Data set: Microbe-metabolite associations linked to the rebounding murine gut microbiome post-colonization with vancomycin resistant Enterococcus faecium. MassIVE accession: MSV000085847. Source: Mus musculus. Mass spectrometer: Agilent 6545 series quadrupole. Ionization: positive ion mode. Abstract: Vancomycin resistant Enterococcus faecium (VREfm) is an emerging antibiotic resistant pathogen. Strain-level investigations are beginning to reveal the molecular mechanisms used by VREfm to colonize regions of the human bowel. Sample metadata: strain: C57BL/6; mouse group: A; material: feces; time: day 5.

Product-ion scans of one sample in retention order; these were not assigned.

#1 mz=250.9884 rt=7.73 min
mz            norm. int.
223.976       100
250.988       66

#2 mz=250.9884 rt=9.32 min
mz            norm. int.
137.046       5
223.976       100
250.987       66

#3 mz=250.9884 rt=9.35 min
mz            norm. int.
196.965       3
223.977       100
250.988       62

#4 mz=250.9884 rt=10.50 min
mz            norm. int.
223.977       100
250.988       68
